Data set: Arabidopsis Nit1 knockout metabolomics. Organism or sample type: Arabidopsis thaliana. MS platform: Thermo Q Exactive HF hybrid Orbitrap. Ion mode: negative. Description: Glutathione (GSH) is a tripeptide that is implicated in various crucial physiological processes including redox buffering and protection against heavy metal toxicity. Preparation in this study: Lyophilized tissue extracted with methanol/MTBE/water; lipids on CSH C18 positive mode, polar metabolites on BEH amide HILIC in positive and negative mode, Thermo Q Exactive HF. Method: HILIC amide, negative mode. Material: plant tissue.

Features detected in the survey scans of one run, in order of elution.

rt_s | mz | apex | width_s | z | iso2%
568 | 273.038 | 7.7e5 | 3 | 1 | -
568 | 254.015 | 3.6e5 | 10 | - | -
568 | 242.078 | 3.4e5 | 2 | - | -
569 | 115.002 | 2.5e6 | 10 | 1 | -
569 | 147.029 | 1.5e6 | 11 | 1 | -
569 | 101.023 | 9.7e5 | 3 | - | -
569 | 78.958 | 6.5e5 | 8 | - | -
569 | 89.023 | 4.7e5 | 29 | - | -
569 | 299.096 | 4.1e5 | 5 | - | -
569 | 274.105 | 8.0e5 | 2 | 1 | -
569 | 71.012 | 3.6e5 | 8 | - | -
569 | 282.065 | 2.8e5 | 2 | - | -
569 | 174.040 | 2.7e5 | 4 | - | -
570 | 159.964 | 6.3e5 | 14 | - | -
570 | 194.946 | 8.8e5 | 7 | - | -
570 | 176.935 | 4.4e5 | 8 | - | -
570 | 334.126 | 4.1e5 | 2 | - | -
572 | 91.002 | 1.9e6 | 5 | - | -
572 | 247.057 | 3.0e5 | 3 | - | -
573 | 135.048 | 6.4e5 | 5 | - | -
573 | 217.991 | 4.2e5 | 8 | - | -
573 | 250.018 | 3.6e5 | 7 | - | -
573 | 100.932 | 2.3e5 | 11 | - | -
573 | 154.998 | 2.3e5 | 2 | - | -
573 | 133.008 | 2.2e5 | 5 | - | -
573 | 258.038 | 2.3e6 | 2 | 1 | -
573 | 294.083 | 5.6e5 | 7 | 1 | -
573 | 199.069 | 2.2e5 | 3 | - | -
573 | 351.141 | 2.2e5 | 2 | - | -
574 | 271.105 | 2.8e5 | 5 | - | -
574 | 259.022 | 3.8e6 | 5 | 1 | -
574 | 134.016 | 1.2e6 | 2 | - | -
574 | 151.006 | 6.8e5 | 7 | - | -
574 | 305.045 | 1.2e6 | 17 | - | -
574 | 357.000 | 6.6e5 | 4 | 1 | -
575 | 91.002 | 1.8e6 | 4 | 1 | -
576 | 289.033 | 1.1e6 | 4 | 1 | -
576 | 134.017 | 9.6e5 | 4 | - | -
576 | 202.119 | 2.5e5 | 2 | - | -
577 | 260.089 | 3.6e5 | 4 | 1 | -
577 | 459.136 | 2.3e5 | 2 | 1 | -
577 | 422.088 | 4.3e5 | 3 | 1 | -
578 | 132.029 | 1.3e6 | 3 | - | -
578 | 181.946 | 4.6e5 | 13 | - | -
578 | 223.046 | 4.2e5 | 16 | - | -
578 | 129.018 | 4.1e5 | 5 | - | -
579 | 96.968 | 2.8e6 | 3 | - | -
579 | 404.105 | 8.6e5 | 2 | 1 | 4
579 | 387.115 | 4.1e5 | 2 | 1 | -
579 | 146.965 | 1.7e6 | 8 | - | -
580 | 134.017 | 7.1e5 | 4 | - | -
580 | 342.088 | 3.8e5 | 3 | 1 | -
580 | 104.034 | 2.4e5 | 4 | - | -
581 | 662.103 | 2.6e5 | 2 | 1 | -
581 | 96.968 | 2.4e6 | 2 | - | -
581 | 325.078 | 2.5e5 | 9 | 1 | -
582 | 115.003 | 9.3e5 | 3 | - | -
582 | 231.932 | 3.7e5 | 26 | - | -
583 | 96.968 | 2.3e6 | 11 | - | -
583 | 344.000 | 2.7e5 | 4 | - | -
583 | 357.000 | 9.7e5 | 4 | 1 | 4
583 | 322.018 | 5.9e5 | 4 | - | -
583 | 78.958 | 3.5e5 | 9 | - | -
584 | 519.053 | 2.2e6 | 3 | 1 | 4
584 | 615.119 | 4.3e5 | 3 | 1 | -
584 | 355.089 | 1.3e6 | 5 | 1 | 3
584 | 135.029 | 6.4e5 | 9 | - | -
584 | 500.102 | 3.7e5 | 2 | 1 | -
584 | 335.158 | 3.6e5 | 7 | 1 | -
585 | 593.090 | 5.8e5 | 2 | 1 | 6
586 | 667.127 | 6.9e5 | 2 | 1 | -
586 | 114.932 | 1.7e6 | 3 | - | -
586 | 447.004 | 1.0e6 | 2 | - | -
586 | 334.975 | 1.0e6 | 2 | - | -
586 | 101.023 | 9.1e5 | 3 | - | -
586 | 372.967 | 3.9e5 | 2 | - | -
586 | 308.996 | 3.4e5 | 3 | - | -
586 | 113.935 | 3.3e5 | 3 | - | -
586 | 418.037 | 2.3e5 | 3 | - | -
587 | 104.034 | 2.3e5 | 8 | - | -
587 | 146.965 | 1.4e6 | 2 | - | -
587 | 101.023 | 8.1e5 | 4 | - | -
588 | 146.965 | 1.7e6 | 2 | - | -
588 | 269.055 | 1.7e6 | 4 | 1 | 2
588 | 132.029 | 8.4e5 | 10 | 1 | -
589 | 203.019 | 3.3e5 | 14 | 1 | -
589 | 643.174 | 2.3e5 | 3 | 1 | -
590 | 606.075 | 6.3e5 | 2 | 1 | 4
590 | 221.030 | 1.8e6 | 14 | - | -
590 | 129.018 | 4.7e5 | 10 | - | -
590 | 260.125 | 4.4e5 | 2 | - | -
590 | 181.947 | 3.7e5 | 5 | - | -
590 | 319.031 | 2.5e5 | 21 | 1 | -
591 | 209.030 | 1.1e6 | 4 | 1 | 2
591 | 112.984 | 5.3e5 | 36 | - | -
591 | 289.116 | 5.3e5 | 2 | 1 | -
591 | 261.073 | 4.8e5 | 12 | - | -
591 | 217.992 | 2.8e5 | 5 | - | -
591 | 101.023 | 9.6e5 | 6 | - | -
593 | 195.926 | 3.1e6 | 4 | - | -
593 | 259.840 | 5.4e5 | 3 | - | -
593 | 198.918 | 4.4e5 | 3 | - | -
593 | 97.222 | 3.7e5 | 2 | - | -
593 | 198.927 | 3.1e5 | 3 | - | -
593 | 195.678 | 2.6e5 | 2 | - | -
593 | 191.645 | 2.3e5 | 3 | - | -
593 | 96.696 | 3.9e5 | 3 | - | -
593 | 95.803 | 3.4e5 | 2 | - | -
593 | 194.180 | 2.8e5 | 3 | - | -
593 | 98.135 | 3.5e5 | 3 | - | -
593 | 178.912 | 3.0e5 | 3 | - | -
593 | 96.698 | 2.3e5 | 2 | - | -
594 | 176.916 | 3.9e6 | 3 | - | -
594 | 97.958 | 2.6e6 | 3 | - | -
594 | 314.877 | 7.4e5 | 5 | - | -
594 | 336.859 | 6.9e5 | 5 | - | -
594 | 232.883 | 6.7e5 | 5 | - | -
594 | 79.956 | 5.5e5 | 2 | - | -
594 | 218.905 | 3.8e5 | 5 | - | -
594 | 330.842 | 2.9e5 | 5 | - | -
594 | 196.885 | 2.8e5 | 4 | - | -
594 | 535.038 | 2.6e5 | 2 | - | -
594 | 295.894 | 2.5e5 | 5 | - | -
594 | 194.879 | 9.7e5 | 3 | - | -
594 | 194.973 | 3.2e5 | 2 | - | -
595 | 91.002 | 2.2e6 | 5 | - | -
595 | 194.937 | 8.4e5 | 1 | - | -
596 | 98.955 | 3.4e6 | 2 | - | -
597 | 96.968 | 1.2e6 | 9 | - | -
597 | 115.003 | 6.0e5 | 2 | - | -
597 | 165.040 | 3.9e6 | 2 | 1 | -
597 | 318.998 | 1.2e6 | 2 | - | -
597 | 195.050 | 8.6e5 | 3 | 1 | -
597 | 221.030 | 5.2e5 | 2 | - | -
597 | 149.045 | 4.8e5 | 2 | - | -
597 | 147.029 | 4.1e5 | 2 | - | -
597 | 209.030 | 3.3e5 | 2 | - | -
597 | 179.055 | 3.1e5 | 5 | - | -
597 | 181.937 | 2.6e5 | 2 | - | -
597 | 314.865 | 2.5e5 | 2 | - | -
597 | 231.931 | 2.4e5 | 4 | - | -
598 | 191.019 | 1.6e6 | 2 | - | -
598 | 293.019 | 4.1e5 | 2 | - | -
598 | 305.045 | 3.2e5 | 1 | - | -
598 | 275.041 | 2.4e5 | 2 | - | -
598 | 565.048 | 2.0e6 | 2 | 1 | 4
598 | 243.899 | 3.7e5 | 2 | - | -
599 | 114.988 | 3.0e6 | 4 | 1 | 14
599 | 259.023 | 3.0e5 | 3 | 1 | -
600 | 130.983 | 1.8e6 | 4 | 1 | 15
600 | 386.940 | 5.8e5 | 3 | - | -
600 | 165.939 | 5.3e5 | 3 | 1 | 47
600 | 148.968 | 4.4e5 | 4 | - | -
600 | 115.988 | 3.6e5 | 4 | - | -
600 | 262.930 | 3.1e5 | 2 | 1 | 51
600 | 387.941 | 2.9e5 | 3 | - | -
600 | 418.043 | 2.8e5 | 3 | 1 | -
600 | 388.937 | 2.5e5 | 3 | - | -
600 | 131.983 | 2.3e5 | 3 | - | -
600 | 302.136 | 1.8e6 | 3 | 1 | -
600 | 279.920 | 5.2e5 | 3 | 1 | 64
600 | 100.932 | 4.5e5 | 6 | - | -
600 | 324.105 | 3.1e5 | 3 | 1 | -
600 | 284.125 | 2.5e5 | 2 | - | -
600 | 403.930 | 2.4e5 | 4 | 1 | 40
602 | 182.929 | 1.1e6 | 5 | 1 | 43
602 | 101.023 | 9.7e5 | 4 | - | -
602 | 323.930 | 2.5e5 | 5 | 1 | -
604 | 213.883 | 4.1e5 | 4 | - | -
606 | 611.146 | 8.7e5 | 2 | 1 | 9
607 | 195.050 | 7.3e5 | 12 | 1 | -
607 | 254.015 | 3.8e5 | 22 | 1 | -
613 | 165.040 | 1.9e6 | 12 | 1 | -
613 | 149.045 | 2.6e5 | 13 | - | -
613 | 132.029 | 2.5e5 | 2 | - | -
614 | 101.023 | 9.4e5 | 3 | - | -
615 | 96.959 | 7.1e5 | 7 | - | -
616 | 147.029 | 2.5e5 | 13 | 1 | -
616 | 133.013 | 3.1e6 | 12 | - | -
616 | 96.968 | 9.0e5 | 16 | - | -
616 | 191.019 | 5.2e5 | 13 | - | -
616 | 115.002 | 2.6e5 | 6 | - | -
618 | 243.899 | 1.3e6 | 12 | - | -
618 | 101.023 | 8.7e5 | 4 | - | -
618 | 245.895 | 5.2e5 | 12 | - | -
620 | 133.013 | 4.3e5 | 16 | - | -
622 | 178.948 | 2.6e5 | 18 | - | -
622 | 112.985 | 3.8e5 | 4 | - | -
624 | 304.914 | 8.3e5 | 13 | - | -
624 | 208.936 | 1.5e6 | 17 | - | -
624 | 191.946 | 1.1e6 | 44 | - | -
624 | 175.959 | 4.0e5 | 19 | - | -
625 | 321.904 | 5.7e5 | 18 | - | -
625 | 101.023 | 9.5e5 | 10 | 1 | -
625 | 197.889 | 2.8e5 | 27 | - | -
625 | 229.919 | 2.3e5 | 16 | - | -
626 | 338.894 | 3.8e5 | 22 | - | -
628 | 160.841 | 3.9e5 | 16 | - | -
629 | 162.838 | 3.5e5 | 34 | - | -
629 | 146.961 | 2.8e5 | 6 | - | -
634 | 96.968 | 7.1e5 | 13 | - | -
634 | 168.835 | 3.1e5 | 32 | - | -
635 | 101.023 | 9.0e5 | 4 | - | -
635 | 213.883 | 5.9e5 | 33 | - | -
635 | 170.832 | 4.4e5 | 33 | 1 | -
638 | 172.829 | 2.5e5 | 31 | - | -
638 | 187.860 | 3.0e6 | 158 | - | -
638 | 189.857 | 2.0e6 | 158 | - | -
638 | 240.902 | 1.0e6 | 78 | - | -
638 | 101.023 | 9.2e5 | 6 | - | -
638 | 215.880 | 2.9e5 | 139 | - | -
639 | 133.013 | 4.4e5 | 7 | - | -
639 | 191.855 | 3.1e5 | 153 | - | -
640 | 201.847 | 2.6e5 | 66 | - | -
640 | 143.864 | 2.3e5 | 71 | - | -
642 | 101.023 | 9.5e5 | 2 | - | -
642 | 112.984 | 5.1e5 | 4 | - | -
645 | 101.023 | 9.8e5 | 6 | - | -
647 | 141.867 | 3.4e5 | 33 | - | -
648 | 197.852 | 1.3e6 | 62 | 1 | 51
648 | 195.855 | 1.1e6 | 65 | - | -
649 | 132.867 | 2.3e5 | 6 | - | -
658 | 224.908 | 5.6e5 | 124 | - | -
659 | 133.013 | 9.1e5 | 11 | 1 | -
659 | 191.019 | 8.9e5 | 152 | - | -
660 | 132.867 | 2.4e5 | 9 | - | -
661 | 101.023 | 9.0e5 | 12 | - | -
661 | 146.938 | 3.2e5 | 29 | - | -
665 | 133.013 | 6.0e5 | 4 | - | -
666 | 224.871 | 4.1e5 | 84 | 1 | -
673 | 101.023 | 9.9e5 | 3 | - | -
673 | 133.013 | 6.0e5 | 7 | - | -
673 | 132.867 | 2.4e5 | 6 | - | -
675 | 103.919 | 2.3e5 | 9 | - | -
676 | 96.968 | 6.1e5 | 19 | - | -
677 | 146.938 | 4.1e5 | 16 | - | -
678 | 222.874 | 4.6e5 | 82 | - | -
679 | 133.013 | 5.6e5 | 6 | - | -
681 | 146.938 | 3.9e5 | 2 | - | -
683 | 101.023 | 1.1e6 | 8 | - | -
684 | 103.919 | 2.5e5 | 8 | - | -
685 | 133.013 | 5.4e5 | 12 | - | -
685 | 132.867 | 2.4e5 | 5 | - | -
691 | 122.893 | 2.8e5 | 3 | - | -
692 | 101.023 | 9.3e5 | 4 | - | -
692 | 132.867 | 2.7e5 | 3 | - | -
696 | 206.972 | 4.7e5 | 37 | - | -
696 | 103.919 | 3.0e5 | 6 | - | -
697 | 101.023 | 9.0e5 | 2 | - | -
697 | 96.968 | 5.5e5 | 4 | - | -
698 | 190.928 | 5.3e5 | 89 | - | -
698 | 122.893 | 3.4e5 | 30 | - | -
699 | 96.968 | 5.7e5 | 6 | - | -
699 | 241.904 | 2.9e5 | 7 | - | -
699 | 132.867 | 2.7e5 | 7 | - | -
700 | 101.023 | 9.1e5 | 3 | - | -
700 | 152.978 | 2.6e5 | 32 | - | -
700 | 186.897 | 3.4e5 | 122 | - | -
701 | 180.973 | 9.7e5 | 40 | - | -
702 | 154.973 | 2.9e5 | 35 | - | -
702 | 103.919 | 2.8e5 | 3 | - | -
702 | 178.977 | 6.8e5 | 39 | - | -
703 | 132.867 | 2.6e5 | 5 | - | -
706 | 91.002 | 2.0e6 | 106 | - | -
707 | 242.900 | 3.8e5 | 85 | - | -
707 | 168.886 | 1.5e6 | 128 | - | -
707 | 132.867 | 2.8e5 | 2 | - | -
708 | 96.968 | 4.9e5 | 14 | - | -
708 | 216.877 | 3.5e6 | 125 | - | -
708 | 195.905 | 2.7e6 | 89 | - | -
708 | 239.904 | 1.3e6 | 87 | - | -
708 | 213.916 | 3.0e5 | 73 | - | -
709 | 133.013 | 5.9e5 | 20 | - | -
713 | 101.023 | 9.6e5 | 10 | - | -
713 | 212.884 | 7.5e5 | 118 | - | -
713 | 132.867 | 3.0e5 | 7 | - | -
715 | 170.883 | 4.7e5 | 119 | - | -
718 | 112.984 | 5.8e5 | 4 | - | -
718 | 89.023 | 2.3e5 | 82 | - | -
719 | 96.968 | 4.2e5 | 8 | - | -
719 | 103.919 | 2.9e5 | 8 | - | -
721 | 122.893 | 2.7e5 | 3 | - | -
724 | 141.867 | 3.1e5 | 87 | - | -
726 | 96.968 | 4.1e5 | 14 | - | -
727 | 103.919 | 2.7e5 | 6 | - | -
727 | 132.867 | 3.3e5 | 7 | - | -
734 | 133.013 | 6.9e5 | 23 | - | -
735 | 101.023 | 7.7e5 | 5 | - | -
741 | 133.013 | 6.9e5 | 7 | - | -
741 | 132.867 | 2.6e5 | 2 | - | -
743 | 96.968 | 3.4e5 | 2 | - | -
743 | 132.867 | 2.6e5 | 3 | - | -
744 | 133.013 | 7.6e5 | 6 | - | -
745 | 132.867 | 2.8e5 | 2 | - | -
746 | 101.023 | 8.0e5 | 10 | - | -
748 | 96.968 | 3.2e5 | 8 | - | -
751 | 101.023 | 7.7e5 | 7 | - | -
752 | 132.867 | 2.4e5 | 4 | - | -
755 | 132.867 | 2.5e5 | 3 | - | -
757 | 132.867 | 2.6e5 | 11 | - | -
759 | 101.023 | 7.0e5 | 2 | - | -
759 | 96.968 | 3.0e5 | 5 | - | -
760 | 101.023 | 7.4e5 | 2 | - | -
763 | 96.968 | 3.0e5 | 4 | - | -
765 | 101.023 | 7.5e5 | 7 | - | -
769 | 132.867 | 2.5e5 | 3 | - | -
770 | 101.023 | 7.2e5 | 3 | - | -
771 | 133.013 | 7.4e5 | 11 | - | -
776 | 162.939 | 4.0e5 | 35 | - | -
779 | 91.002 | 2.0e6 | 77 | - | -
779 | 101.023 | 6.5e5 | 4 | - | -
781 | 112.985 | 4.9e5 | 2 | - | -
782 | 133.013 | 6.2e5 | 2 | - | -
783 | 101.023 | 6.8e5 | 4 | - | -
783 | 129.975 | 2.4e5 | 47 | - | -
785 | 162.939 | 4.4e5 | 10 | - | -
787 | 112.984 | 5.6e5 | 77 | - | -
788 | 101.023 | 6.8e5 | 4 | - | -
788 | 162.939 | 4.4e5 | 4 | - | -
790 | 101.023 | 6.9e5 | 8 | - | -
795 | 162.939 | 4.9e5 | 6 | - | -
798 | 91.002 | 2.0e6 | 13 | - | -
801 | 243.899 | 1.6e6 | 207 | - | -
802 | 101.023 | 6.3e5 | 4 | - | -
803 | 91.002 | 1.9e6 | 6 | - | -
803 | 162.939 | 5.1e5 | 7 | - | -
807 | 133.013 | 5.6e5 | 2 | - | -
808 | 209.949 | 1.3e6 | 82 | 1 | 14
808 | 245.895 | 5.9e5 | 205 | - | -
808 | 162.939 | 5.8e5 | 6 | - | -
808 | 231.943 | 1.4e6 | 108 | - | -
808 | 316.921 | 6.7e5 | 99 | - | -
808 | 101.023 | 6.7e5 | 3 | - | -
808 | 401.899 | 4.3e5 | 79 | - | -
815 | 101.023 | 5.7e5 | 5 | - | -
816 | 101.023 | 5.4e5 | 2 | - | -
816 | 417.873 | 2.8e5 | 81 | - | -
817 | 91.002 | 2.0e6 | 33 | - | -
818 | 133.013 | 5.7e5 | 2 | - | -
818 | 162.939 | 6.2e5 | 10 | - | -
818 | 101.023 | 6.1e5 | 3 | - | -
818 | 332.895 | 2.2e5 | 83 | - | -
822 | 119.946 | 2.4e5 | 5 | - | -
822 | 162.939 | 6.6e5 | 4 | - | -
827 | 101.023 | 5.7e5 | 3 | - | -
828 | 133.013 | 5.5e5 | 12 | - | -
830 | 101.023 | 4.7e5 | 2 | - | -
831 | 100.932 | 2.4e5 | 4 | - | -
834 | 101.023 | 5.6e5 | 3 | - | -
836 | 119.946 | 2.6e5 | 11 | - | -
837 | 162.939 | 7.3e5 | 15 | - | -
838 | 101.023 | 4.9e5 | 2 | - | -
838 | 100.932 | 2.8e5 | 7 | - | -
840 | 101.023 | 5.3e5 | 4 | - | -
842 | 133.013 | 4.8e5 | 9 | - | -
842 | 162.939 | 7.6e5 | 5 | - | -
844 | 91.002 | 1.9e6 | 18 | - | -
845 | 162.939 | 8.4e5 | 2 | - | -
845 | 119.946 | 2.8e5 | 6 | - | -
846 | 162.939 | 8.6e5 | 3 | - | -
847 | 101.023 | 4.9e5 | 2 | - | -
852 | 162.939 | 8.3e5 | 9 | - | -
853 | 101.023 | 4.5e5 | 5 | - | -
853 | 100.932 | 4.5e5 | 15 | - | -
853 | 116.927 | 2.5e5 | 4 | - | -
854 | 100.932 | 4.4e5 | 1 | - | -
854 | 116.927 | 2.8e5 | 1 | - | -
858 | 112.985 | 3.8e5 | 1 | - | -
858 | 119.946 | 3.7e5 | 13 | - | -
859 | 162.939 | 8.2e5 | 2 | - | -
861 | 162.939 | 8.5e5 | 7 | - | -
861 | 101.023 | 4.9e5 | 3 | - | -
861 | 119.946 | 4.5e5 | 5 | - | -
862 | 112.985 | 4.0e5 | 2 | - | -
864 | 115.920 | 2.6e5 | 4 | - | -
864 | 91.002 | 1.9e6 | 6 | - | -
864 | 144.922 | 2.6e5 | 9 | - | -
867 | 128.034 | 2.1e6 | 276 | - | -
867 | 101.023 | 4.9e5 | 4 | - | -
867 | 115.920 | 3.1e5 | 3 | - | -
870 | 91.002 | 1.8e6 | 5 | - | -
871 | 112.985 | 3.7e5 | 1 | - | -
871 | 144.922 | 3.6e5 | 3 | - | -
872 | 116.927 | 3.7e5 | 5 | - | -
872 | 128.034 | 2.1e6 | 15 | - | -
872 | 162.939 | 7.6e5 | 12 | - | -
872 | 119.946 | 7.2e5 | 11 | - | -
872 | 115.920 | 3.9e5 | 5 | - | -
872 | 134.894 | 3.4e5 | 5 | - | -
874 | 134.894 | 3.4e5 | 1 | - | -
874 | 101.023 | 4.0e5 | 2 | - | -
874 | 116.927 | 3.8e5 | 7 | - | -
874 | 144.922 | 3.6e5 | 3 | - | -
875 | 91.002 | 1.7e6 | 2 | - | -
876 | 144.922 | 3.6e5 | 2 | - | -
877 | 115.920 | 4.2e5 | 4 | - | -
877 | 101.023 | 3.7e5 | 4 | - | -
877 | 121.943 | 2.4e5 | 19 | - | -
879 | 115.920 | 4.4e5 | 2 | - | -
879 | 116.928 | 3.2e5 | 2 | - | -
